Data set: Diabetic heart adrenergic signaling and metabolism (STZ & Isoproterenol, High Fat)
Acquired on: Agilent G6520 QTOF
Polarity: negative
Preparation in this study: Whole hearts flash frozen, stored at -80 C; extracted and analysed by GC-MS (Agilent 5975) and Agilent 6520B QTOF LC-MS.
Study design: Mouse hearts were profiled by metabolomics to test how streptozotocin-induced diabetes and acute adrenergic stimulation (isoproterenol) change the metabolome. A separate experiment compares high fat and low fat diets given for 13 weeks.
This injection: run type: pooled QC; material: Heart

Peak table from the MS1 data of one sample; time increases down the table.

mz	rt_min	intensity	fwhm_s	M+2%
280.223	17.70	1.1e3	101	-
449.268	17.71	9.1e2	21	-
581.344	17.73	8.8e2	75	-
463.248	17.73	8.3e2	15	-
214.903	17.75	1.9e3	64	-
489.257	17.75	1.5e3	59	-
116.949	17.75	1.5e3	62	-
156.935	17.75	1.2e3	61	-
201.014	17.76	8.7e2	79	-
194.899	17.83	1.5e3	39	-
503.252	17.83	9.2e2	43	-
433.277	17.86	3.1e3	288	-
603.937	17.91	1.5e3	335	-
268.885	17.91	1.1e3	7	-
174.944	17.93	1.1e3	36	-
203.056	17.96	1.0e3	17	-
217.073	17.99	1.4e3	13	-
156.933	17.99	1.1e3	13	-
408.265	17.99	8.5e2	113	-
155.937	18.01	8.3e2	49	-
828.961	18.04	1.4e3	384	-
447.257	18.04	9.6e2	14	-
307.065	18.04	8.8e2	16	-
435.260	18.09	8.4e2	33	-
229.071	18.11	2.2e3	41	-
463.250	18.11	1.0e3	11	-
282.237	18.13	8.5e2	27	-
233.912	18.14	3.6e3	101	-
239.023	18.14	1.2e3	15	-
204.902	18.14	9.8e2	85	-
312.889	18.18	9.2e2	18	-
463.014	18.19	1.1e3	10	-
434.282	18.19	9.7e2	13	-
231.085	18.21	1.3e3	27	-
449.271	18.21	1.1e3	71	-
447.251	18.21	9.8e2	21	-
304.045	18.21	9.2e2	9	-
252.042	18.23	3.6e3	9	-
461.253	18.23	1.7e3	127	-
336.883	18.23	1.1e3	55	-
155.937	18.23	8.5e2	41	-
210.920	18.24	2.3e3	116	-
447.044	18.24	1.3e3	14	-
463.256	18.24	8.5e2	19	-
253.037	18.26	3.5e3	21	-
352.067	18.28	1.3e3	9	-
461.249	18.29	1.7e3	9	-
136.928	18.31	2.3e3	164	-
116.949	18.33	1.2e3	19	-
281.031	18.33	1.2e3	8	-
288.895	18.34	3.7e3	100	-
245.102	18.34	1.5e3	22	-
196.895	18.34	1.3e3	6	-
366.870	18.38	1.0e3	29	-
177.025	18.38	8.3e2	22	-
112.980	18.39	1.9e3	8	-
391.134	18.39	8.9e2	11	-
292.878	18.41	3.0e3	86	-
156.937	18.41	1.1e3	20	-
407.263	18.43	2.7e3	237	-
194.897	18.43	1.5e3	9	-
307.067	18.43	8.6e2	16	-
329.016	18.43	8.3e2	12	-
196.893	18.44	1.5e3	111	-
268.888	18.44	1.1e3	95	-
364.873	18.46	1.7e3	72	-
122.960	18.48	1.5e3	67	-
287.898	18.48	1.3e3	103	-
310.887	18.49	1.5e3	94	-
447.255	18.51	9.5e2	99	-
377.120	18.52	1.0e3	10	-
134.886	18.52	8.6e2	46	-
234.910	18.54	2.8e3	106	-
489.254	18.54	1.2e3	35	-
229.076	18.54	1.1e3	11	-
463.250	18.56	9.6e2	60	-
408.266	18.56	8.2e2	14	-
309.086	18.57	1.8e3	15	-
275.091	18.57	9.9e2	11	-
116.950	18.61	1.3e3	30	-
194.901	18.62	1.4e3	13	-
393.118	18.62	8.5e2	8	-
231.054	18.64	2.3e3	6	-
219.070	18.64	9.7e2	10	-
71.009	18.66	2.7e3	9	-
133.003	18.66	1.0e3	7	-
390.237	18.66	9.7e2	119	-
218.056	18.67	4.0e3	8	-
205.059	18.67	1.5e3	11	-
635.097	18.67	8.6e2	9	-
114.997	18.69	3.2e3	13	-
233.063	18.69	1.4e3	22	-
256.223	18.69	8.8e2	45	-
203.050	18.71	3.0e3	9	-
322.029	18.71	1.1e3	13	-
434.277	18.71	1.1e3	82	-
156.022	18.72	9.7e2	10	-
88.034	18.74	1.8e3	9	-
156.020	18.74	1.5e3	8	-
114.012	18.76	2.1e3	8	-
629.105	18.79	2.6e3	9	-
644.004	18.79	2.4e3	10	-
628.031	18.81	4.1e3	9	-
200.045	18.81	1.1e3	6	-
145.042	18.82	3.1e3	9	-
161.036	18.82	2.7e3	9	-
126.047	18.84	2.0e3	7	-
82.060	18.86	4.2e3	6	-
328.966	18.86	2.2e3	6	-
177.030	18.86	1.2e3	11	-
564.040	18.86	1.2e3	7	-
217.094	18.86	9.7e2	11	-
85.023	18.86	8.6e2	7	-
357.073	18.86	8.5e2	13	-
250.991	18.87	2.0e3	7	-
536.048	18.87	1.9e3	8	-
103.033	18.87	1.9e3	7	-
159.053	18.87	1.1e3	10	-
173.071	18.89	2.6e3	9	-
211.045	18.89	1.3e3	6	-
413.096	18.89	1.0e3	10	-
379.056	18.89	9.1e2	11	-
131.025	18.91	1.2e3	6	-
125.088	18.92	1.1e3	5	-
300.035	18.94	3.5e3	10	-
288.030	18.94	1.2e3	6	-
138.982	18.96	1.4e3	10	-
238.979	18.96	1.0e3	16	-
600.086	18.97	3.9e3	9	-
349.006	18.97	3.8e3	9	-
170.960	18.97	1.5e3	14	-
157.001	18.97	1.3e3	12	-
201.103	18.97	1.1e3	7	-
304.976	18.97	8.6e2	8	-
159.001	18.99	3.6e3	10	-
565.025	18.99	3.4e3	10	-
386.952	18.99	1.9e3	11	-
572.058	18.99	1.6e3	12	-
74.019	18.99	1.3e3	11	-
348.010	18.99	1.2e3	6	-
154.984	19.01	3.6e3	14	-
278.025	19.01	3.2e3	9	-
136.976	19.01	1.6e3	13	-
240.989	19.01	1.1e3	14	-
158.004	19.01	8.9e2	12	-
174.962	19.02	1.6e3	9	-
215.118	19.02	1.2e3	9	-
542.049	19.02	1.1e3	11	-
235.979	19.04	3.5e3	21	-
283.250	19.04	1.8e3	115	-
72.988	19.04	1.2e3	14	-
280.222	19.04	9.4e2	60	-
313.954	19.09	2.2e3	23	-
275.206	19.09	9.4e2	53	-
116.951	19.12	9.6e2	27	-
489.257	19.12	9.2e2	19	-
598.012	19.19	2.3e3	10	-
261.024	19.20	2.3e3	8	-
208.923	19.20	2.1e3	7	-
233.912	19.20	1.3e3	8	-
288.895	19.20	1.2e3	8	-
214.903	19.20	1.1e3	7	-
292.878	19.20	1.1e3	8	-
568.046	19.20	8.6e2	11	-
194.986	19.22	1.9e3	8	-
481.083	19.22	1.1e3	9	-
146.035	19.22	1.0e3	10	-
338.050	19.24	2.9e3	9	-
316.959	19.24	1.2e3	7	-
210.918	19.24	9.4e2	10	-
231.012	19.25	4.0e3	7	-
354.043	19.25	1.0e3	10	-
462.923	19.27	3.5e3	11	-
243.016	19.27	3.4e3	14	-
480.992	19.27	2.1e3	8	-
348.926	19.27	1.6e3	6	-
332.965	19.27	1.5e3	11	-
302.936	19.27	1.1e3	10	-
307.061	19.27	9.1e2	9	-
286.955	19.29	2.8e3	10	-
392.933	19.29	1.8e3	16	-
444.916	19.29	1.5e3	12	-
410.945	19.29	1.3e3	7	-
424.958	19.29	1.3e3	9	-
310.999	19.29	8.9e2	8	-
78.953	19.30	4.0e3	13	-
422.987	19.30	2.7e3	10	-
438.963	19.30	1.3e3	7	-
618.060	19.30	1.2e3	9	-
192.977	19.32	4.4e3	11	-
351.040	19.32	2.0e3	7	-
587.084	19.32	1.9e3	10	-
1035.967	19.32	1.1e3	7	-
370.999	19.32	9.5e2	9	-
364.983	19.34	2.3e3	7	-
391.555	19.34	2.0e3	11	-
230.947	19.34	1.3e3	12	-
244.925	19.34	8.1e2	7	-
300.033	19.35	3.9e3	11	-
529.081	19.35	2.0e3	9	-
822.073	19.35	1.6e3	15	-
334.929	19.35	1.0e3	9	-
152.983	19.35	1.0e3	9	-
366.949	19.35	1.0e3	10	-
380.954	19.35	9.5e2	7	-
386.919	19.37	3.0e3	9	18
437.040	19.37	1.9e3	7	-
290.929	19.37	1.5e3	12	-
334.933	19.37	9.4e2	7	-
156.933	19.37	8.1e2	21	-
404.920	19.39	2.3e3	10	-
452.998	19.39	1.4e3	7	-
264.027	19.39	9.8e2	12	-
431.017	19.40	3.9e3	9	-
525.052	19.40	1.1e3	8	-
321.033	19.40	8.5e2	9	-
174.943	19.42	1.1e3	6	-
392.057	19.42	8.5e2	9	-
172.997	19.44	3.9e3	10	-
111.001	19.44	2.4e3	8	-
129.012	19.44	1.5e3	8	-
554.091	19.44	1.4e3	7	-
495.037	19.44	1.4e3	9	-
160.953	19.44	1.0e3	22	-
519.030	19.45	3.4e3	8	-
513.022	19.45	2.2e3	25	-
541.010	19.45	1.2e3	7	-
318.964	19.45	1.2e3	7	-
305.031	19.45	8.8e2	16	-
302.930	19.45	8.7e2	8	-
198.989	19.47	2.7e3	9	-
316.965	19.47	2.6e3	12	-
511.000	19.47	1.9e3	7	-
414.961	19.47	1.6e3	11	-
332.953	19.47	1.3e3	13	-
231.003	19.47	1.2e3	9	-
612.100	19.47	1.0e3	5	-
300.963	19.47	8.3e2	14	-
196.896	19.47	8.1e2	37	-
134.039	19.50	2.3e3	11	-
194.897	19.50	2.1e3	51	-
295.080	19.50	9.3e2	19	-
266.078	19.52	1.0e3	9	-
156.935	19.52	9.2e2	15	-
206.057	19.54	2.4e3	11	-
196.893	19.54	1.1e3	11	-
564.028	19.54	1.0e3	11	-
356.974	19.55	1.9e3	8	-
110.980	19.55	1.6e3	9	-
280.224	19.55	1.0e3	29	-
116.951	19.55	9.8e2	13	-
188.951	19.57	1.5e3	7	-
275.007	19.57	9.0e2	10	-
378.953	19.57	8.5e2	9	-
959.942	19.57	8.1e2	68	-
266.927	19.59	4.4e3	8	-
664.092	19.59	3.4e3	10	-
324.932	19.59	2.6e3	14	-
272.870	19.59	1.4e3	27	-
216.899	19.59	8.3e2	7	-
252.902	19.60	3.0e3	7	-
435.048	19.60	2.5e3	26	-
134.904	19.60	1.7e3	10	-
174.938	19.60	1.6e3	5	-
168.980	19.60	1.6e3	18	-
118.935	19.62	3.8e3	9	-
214.903	19.62	9.1e2	7	-
731.067	19.64	1.5e3	7	-
420.978	19.64	1.1e3	8	-
400.988	19.65	2.1e3	7	-
247.034	19.65	1.7e3	22	-
236.011	19.67	3.3e3	10	-
478.964	19.67	2.2e3	8	-
138.932	19.67	1.3e3	31	-
661.100	19.67	1.2e3	13	-
257.913	19.67	9.0e2	13	-
1121.983	19.67	8.6e2	269	-
396.847	19.67	8.5e2	23	-
386.019	19.69	1.9e3	10	-
344.996	19.69	1.6e3	7	-
338.035	19.69	9.8e2	11	-
143.039	19.69	8.8e2	8	-
444.887	19.69	8.2e2	10	-
677.065	19.69	8.1e2	12	-
272.076	19.70	3.8e3	13	-
655.084	19.70	3.7e3	13	18
258.908	19.70	3.4e3	154	13
671.056	19.70	3.2e3	11	22
693.040	19.70	9.9e2	10	-
612.341	19.70	9.8e2	6	-
935.155	19.70	9.6e2	9	-
171.056	19.70	8.2e2	12	-
504.058	19.72	1.5e3	10	-
197.947	19.72	1.0e3	17	-
354.029	19.72	9.9e2	13	-
935.144	19.72	9.4e2	8	-
348.903	19.74	8.4e2	9	-
198.944	19.75	3.3e3	14	-
366.910	19.75	3.0e3	9	-
270.926	19.75	1.8e3	7	-
434.279	19.75	8.4e2	35	-
508.091	19.77	9.5e2	8	-
325.008	19.77	9.3e2	7	-
348.899	19.77	8.4e2	8	-
365.915	19.77	8.3e2	9	-
455.079	19.78	2.4e3	9	-
580.028	19.80	1.0e3	13	-
173.948	19.82	1.4e3	31	-
174.946	19.82	1.2e3	11	-
196.893	19.82	1.2e3	13	-
489.257	19.82	1.0e3	43	-
364.874	19.83	1.6e3	9	-
214.903	19.83	1.6e3	15	-
310.888	19.83	1.3e3	11	-
208.923	19.85	4.4e3	15	46
233.912	19.85	3.0e3	14	-
292.878	19.85	2.8e3	11	18
234.911	19.85	2.6e3	15	-
643.094	19.85	1.1e3	12	-
116.953	19.85	1.1e3	24	-
938.968	19.85	9.0e2	36	-
295.083	19.87	9.5e2	7	-
336.883	19.88	1.7e3	55	-
245.000	19.93	4.1e3	8	-
230.986	19.93	3.5e3	9	-
324.930	19.93	1.0e3	14	-
200.978	19.93	1.0e3	7	-
358.079	19.95	2.5e3	11	-
359.079	19.95	1.4e3	9	-
200.974	19.95	1.1e3	10	-
304.048	19.97	2.2e3	9	-
428.032	19.98	2.8e3	11	-
435.048	19.98	1.7e3	12	-
390.004	19.98	1.2e3	11	-
441.951	19.98	8.6e2	11	-
450.013	20.00	3.4e3	14	-
386.004	20.00	1.1e3	12	-
773.028	20.00	8.8e2	9	-
358.076	20.02	2.5e3	21	-
737.054	20.02	1.6e3	10	-
192.979	20.02	1.5e3	11	-
423.013	20.02	1.4e3	15	-
384.993	20.02	1.4e3	12	-
372.036	20.02	1.3e3	14	-
513.024	20.02	1.1e3	12	-
432.001	20.02	1.0e3	14	-
581.957	20.02	9.9e2	12	-
272.869	20.02	9.6e2	24	-
561.956	20.03	3.8e3	12	-
419.971	20.03	3.1e3	13	-
426.004	20.03	2.0e3	10	-
653.115	20.03	1.5e3	10	-
421.967	20.03	1.4e3	13	-
657.939	20.03	1.2e3	11	-
383.043	20.03	1.1e3	13	-
517.019	20.03	1.0e3	7	-
135.039	20.03	9.9e2	10	-
639.927	20.03	9.7e2	13	-
753.051	20.05	2.7e3	9	-
1062.125	20.05	2.0e3	10	-
150.971	20.05	1.8e3	12	-
138.971	20.05	1.4e3	13	-
730.093	20.05	1.4e3	9	-
1040.143	20.05	1.3e3	8	-
701.079	20.05	1.3e3	10	-
483.977	20.05	1.1e3	11	-
707.114	20.05	1.0e3	10	-
360.059	20.07	3.1e3	14	-
516.032	20.07	2.3e3	12	-
509.976	20.07	1.5e3	11	30
717.054	20.07	1.5e3	12	-
527.985	20.07	1.1e3	13	-
1078.105	20.07	1.1e3	10	25
439.033	20.07	1.0e3	12	-
451.015	20.07	8.3e2	16	-
704.125	20.08	3.1e3	10	-
576.052	20.08	2.4e3	12	-
813.045	20.10	1.4e3	6	-
156.929	20.10	1.1e3	4	-
487.975	20.10	1.0e3	8	-
835.035	20.10	8.6e2	6	-
481.969	20.12	4.2e3	7	-
459.033	20.12	2.4e3	7	-
604.045	20.12	2.0e3	11	-
588.051	20.12	1.9e3	10	-
545.932	20.12	1.0e3	7	-
529.974	20.12	9.9e2	7	-
828.972	20.12	9.7e2	9	-
294.868	20.13	1.9e3	6	-
485.967	20.13	1.8e3	7	-
585.951	20.13	1.6e3	6	-
565.946	20.13	1.2e3	9	-
601.922	20.13	9.4e2	6	-
459.983	20.15	3.7e3	6	-
603.931	20.15	1.6e3	4	-
114.926	20.17	2.7e3	9	-
1033.907	20.18	3.0e3	9	16
121.022	20.18	2.8e3	8	-
214.880	20.20	1.3e3	7	-
96.963	20.22	3.4e3	41	-
